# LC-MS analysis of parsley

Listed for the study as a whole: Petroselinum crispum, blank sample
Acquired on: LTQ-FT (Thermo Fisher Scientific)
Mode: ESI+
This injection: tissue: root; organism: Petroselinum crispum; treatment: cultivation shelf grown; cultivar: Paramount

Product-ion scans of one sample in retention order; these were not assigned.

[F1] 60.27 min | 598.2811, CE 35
581.3161	999
567.3833	486
580.3100	422
452.3517	301
566.3528	281
451.3382	233
549.3481	219
420.3396	154
419.2795	124
548.2370	70

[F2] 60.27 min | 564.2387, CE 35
435.2820	999
489.2781	465
436.3298	202
546.3157	197
547.2366	150
490.2929	110
548.3851	58
271.2239	58
417.2950	41
343.1797	40

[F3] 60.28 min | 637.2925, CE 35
620.4003	999
619.3471	761
491.3905	721
490.2980	637
473.3525	587
472.3188	476
474.4260	171
216.0578	168
345.2058	146
404.2546	124

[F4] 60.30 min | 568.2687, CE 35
550.2816	999
421.2924	160
243.2137	134
475.2731	52

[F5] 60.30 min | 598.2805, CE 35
581.3978	999
567.3058	504
452.4085	325
580.2963	213
549.3080	209
566.3226	197
451.3368	179
420.3359	134
548.4694	94
419.3527	83

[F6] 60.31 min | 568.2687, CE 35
551.2935	999
552.2587	223
422.2250	122
244.2478	73
243.1835	71
476.3743	44
423.3785	41

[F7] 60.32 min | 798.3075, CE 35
669.2752	999
651.3610	310
594.3369	248
668.4521	155
780.3393	153
723.4235	81
566.3906	58
593.1934	54
576.2335	53
722.7561	43

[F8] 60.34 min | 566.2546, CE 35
548.2951	999
436.2442	360
490.2568	350
547.4816	320
271.0428	247
437.2966	189
419.2465	185
491.2545	170
433.0844	102
388.3770	98

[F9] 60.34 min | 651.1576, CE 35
271.0814	999
519.1623	679
565.1609	62
433.1823	53

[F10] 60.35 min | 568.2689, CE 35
551.3034	999
552.3693	205
422.3017	121
244.2549	76
243.1746	68
476.1526	44
423.3262	42

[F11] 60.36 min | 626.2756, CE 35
479.3452	999
497.2838	276
419.3363	170
551.3928	145
608.3881	52
566.3264	52
274.1827	50

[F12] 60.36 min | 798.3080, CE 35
669.3511	999
651.3206	307
594.3026	230
668.3962	212
780.4117	170
650.4163	115
723.4093	110
593.5611	91
576.3522	85
566.4194	54

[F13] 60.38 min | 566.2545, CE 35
548.2647	999
419.3121	251
490.3064	203
436.2726	203
271.0604	199
547.4669	166
491.2375	132
437.2468	126
433.0862	92
388.4111	72

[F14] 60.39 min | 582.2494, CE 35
435.2361	999
564.1944	880
453.3091	418
308.1805	285
507.3791	262
360.2595	126
275.2354	118
324.1416	114
417.3806	92
452.5522	87

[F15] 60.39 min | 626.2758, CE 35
479.3035	999
497.2090	275
419.2090	154
551.4190	132
608.3884	83
274.0779	53
401.3127	45
566.3594	42

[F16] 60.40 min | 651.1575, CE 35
271.0848	999
519.2339	597
433.1993	50
565.1848	49

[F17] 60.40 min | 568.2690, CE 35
551.2902	999
552.2969	418
422.2271	127
243.2002	102
423.2185	93
244.1370	70
421.3399	47
440.2858	44

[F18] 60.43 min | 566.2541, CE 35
548.2917	999
419.2949	263
271.0701	178
490.3115	134
436.4406	132
547.4227	125
437.3639	117
491.2924	95
433.1213	95
388.4128	80

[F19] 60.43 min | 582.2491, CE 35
435.2798	999
564.3431	862
453.3071	431
507.3199	341
563.5855	311
308.1263	188
334.3207	157
306.0600	128
538.3694	119
372.3107	93

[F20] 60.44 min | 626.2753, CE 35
479.3259	999
497.2692	290
419.3231	203
551.3947	120
608.2377	77
274.1895	65
566.2289	43

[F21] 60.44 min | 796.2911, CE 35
667.2789	999
649.3083	734
592.2630	585
574.2789	179
721.2806	164
564.3118	123
778.4929	78
451.3121	61
469.2745	58
523.3320	48

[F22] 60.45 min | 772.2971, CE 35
754.2894	999
643.3383	801
625.3362	663
697.3296	333
740.3885	212
642.3354	208
739.2507	109
611.3157	96
624.4055	78
540.2900	74

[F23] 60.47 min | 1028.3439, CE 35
1010.3356	999
736.2413	404
607.3168	348
881.3004	307
899.2650	285
532.2417	132
718.3591	87
538.3914	78
935.3097	78
992.3444	70

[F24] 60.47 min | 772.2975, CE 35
754.3880	999
643.4138	716
625.2867	689
697.2855	263
642.4541	252
740.3920	241
739.2925	172
753.5667	107
624.2366	100
736.2374	91

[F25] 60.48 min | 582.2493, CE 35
564.2817	999
435.3270	812
453.3333	381
507.1539	302
275.2797	180
563.6328	166
308.2052	126
324.1628	120
306.1849	111
439.2606	93

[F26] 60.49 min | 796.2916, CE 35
667.2653	999
649.3196	525
592.2642	513
564.2763	161
574.2780	114
721.2606	114
778.3298	102
523.3054	64
546.2135	58
451.2937	44

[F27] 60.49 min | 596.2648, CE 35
564.2332	999
578.3057	216
467.3204	196
435.2042	141
449.3549	112
566.4357	61
521.2927	48
579.4631	46
442.3808	43

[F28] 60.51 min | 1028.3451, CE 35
1010.3285	999
736.3007	423
607.2152	354
881.4125	297
899.3275	253
532.1976	134
718.2887	123
538.3085	112
953.3135	81
935.3051	77

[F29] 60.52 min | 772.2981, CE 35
754.5255	999
643.3437	902
625.3408	693
753.8846	467
697.4979	379
740.3119	222
642.3817	217
739.2535	132
610.3454	101
624.2898	95

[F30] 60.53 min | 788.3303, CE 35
659.2443	999
756.3918	980
627.3276	816
713.4669	681
609.2674	679
641.4224	442
431.2183	392
623.4316	283
770.4485	242
738.3605	162

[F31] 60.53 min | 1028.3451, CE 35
1010.3608	999
736.2301	490
1011.4620	453
607.2185	370
899.2893	361
881.3074	312
882.4130	150
538.1732	127
718.3165	116
737.2992	114

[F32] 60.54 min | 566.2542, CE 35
548.2626	999
549.2831	287
419.2864	283
437.2147	267
491.2650	75
388.3113	72
473.2287	69
420.3176	67
320.1702	63
438.2821	58

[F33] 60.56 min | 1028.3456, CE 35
1010.4098	999
736.2606	436
607.2902	358
881.4248	288
899.4122	227
532.2003	120
718.3743	86
538.2670	83
566.2156	68
806.3123	65

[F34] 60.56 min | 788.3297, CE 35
659.2370	999
756.3884	845
713.3697	741
627.2682	683
609.2382	526
641.2687	444
431.2975	358
623.3145	290
577.2779	194
770.3115	155

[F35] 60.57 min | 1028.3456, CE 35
1010.3651	999
1011.4305	779
736.2400	512
607.3057	485
881.3424	348
899.3003	296
882.4097	286
737.3301	233
900.2948	197
608.3463	171

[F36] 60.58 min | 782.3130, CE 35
653.3367	999
525.3198	445
764.5263	225
509.2700	86
635.4884	84
578.3497	73
274.2036	56
763.6950	43
377.1678	41

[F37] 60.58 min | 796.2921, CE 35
667.2322	999
592.3011	457
649.3536	377
721.3781	115
574.3680	84
778.4537	75
564.2853	55

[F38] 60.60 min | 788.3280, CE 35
659.2567	999
756.3527	941
627.2838	689
713.3549	678
609.2435	540
641.3290	512
431.3234	354
623.3348	273
770.1758	227
577.2653	163

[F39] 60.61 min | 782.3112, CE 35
653.3489	999
525.3322	479
764.4916	240
635.3488	91
578.3566	70
509.3732	67
274.1471	62

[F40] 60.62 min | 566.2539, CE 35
550.2679	999
549.2971	454
421.2908	290
439.3192	244
420.4590	121
438.3339	114
243.1353	113
475.3302	62
493.3940	60
532.3173	41

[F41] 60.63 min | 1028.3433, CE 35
1010.3369	999
1011.3545	937
736.2793	720
607.2103	576
881.3690	309
899.2759	285
882.3906	244
737.3126	233
900.4200	230
718.3074	193

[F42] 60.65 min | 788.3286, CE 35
659.2742	999
756.3168	843
627.3198	621
713.3782	543
609.2408	435
641.2815	402
431.2072	236
757.3266	231
660.3544	227
623.3489	206

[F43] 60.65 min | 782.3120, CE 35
653.3040	999
525.2902	482
764.3694	256
635.4662	94
578.4731	90
509.3408	79
274.1736	46
707.4642	46

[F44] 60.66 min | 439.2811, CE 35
421.3334	999
275.1943	313
422.3120	186
404.1264	50

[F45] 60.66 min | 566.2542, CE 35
550.3883	999
549.3068	330
421.3110	304
439.3334	262
243.2070	95
475.3276	65
493.3943	54
438.2563	48

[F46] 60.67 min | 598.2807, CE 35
451.2788	999
566.2692	832
469.2310	755
580.3467	560
437.3324	451
419.2865	238
291.2896	216
523.2739	207
548.3329	143
579.6907	140

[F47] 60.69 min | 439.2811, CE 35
421.2997	999
275.1980	336
422.2742	188
404.1785	52

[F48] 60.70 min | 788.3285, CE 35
659.2866	999
756.2985	704
627.2391	560
713.4191	462
609.2543	391
641.2977	315
431.2592	254
757.3488	222
660.3678	212
623.3297	170

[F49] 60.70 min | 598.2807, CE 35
451.3145	999
469.2253	865
566.2755	834
580.3179	699
437.3315	490
523.2385	290
291.1998	218
419.4095	203
548.3627	167
565.5036	134

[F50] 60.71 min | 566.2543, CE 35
550.3562	999
421.2714	360
549.3907	325
439.3278	201
243.3089	75
493.3929	70
420.3800	59
475.3414	54
274.1690	46
438.3193	44

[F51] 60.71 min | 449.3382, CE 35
314.3145	999

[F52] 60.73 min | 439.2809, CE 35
421.3182	999
275.2124	356
422.3213	205
404.2087	67

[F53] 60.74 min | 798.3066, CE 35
669.4525	999
668.7974	372
594.3038	289
651.4140	280
723.3915	136
780.4066	122
491.3519	86
576.3309	64
577.3496	57
593.5396	52

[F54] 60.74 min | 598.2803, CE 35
566.1973	999
469.2957	920
451.2959	887
580.2694	611
437.3419	502
419.3161	268
523.3218	265
291.3016	216
548.3809	173
450.4867	166

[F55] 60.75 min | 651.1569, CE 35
271.1073	999
519.2188	665
433.1371	64
565.1926	55

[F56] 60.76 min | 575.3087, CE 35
389.2712	999
415.3345	122
407.0457	43

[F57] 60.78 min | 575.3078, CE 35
389.2585	999
415.2495	112
406.9445	60

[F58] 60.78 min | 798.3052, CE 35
669.3225	999
670.2888	292
594.2419	185
651.3559	151
723.2870	97
780.3604	72
491.3197	60
595.3337	53
652.3734	51

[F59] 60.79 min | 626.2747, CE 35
479.2860	999
497.1937	153
551.4166	149

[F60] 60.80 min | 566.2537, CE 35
548.2218	999
547.2191	431
271.0590	274
419.2604	163
433.0750	161
437.3007	77
272.1579	76
388.3162	75
434.2384	72
491.3357	71
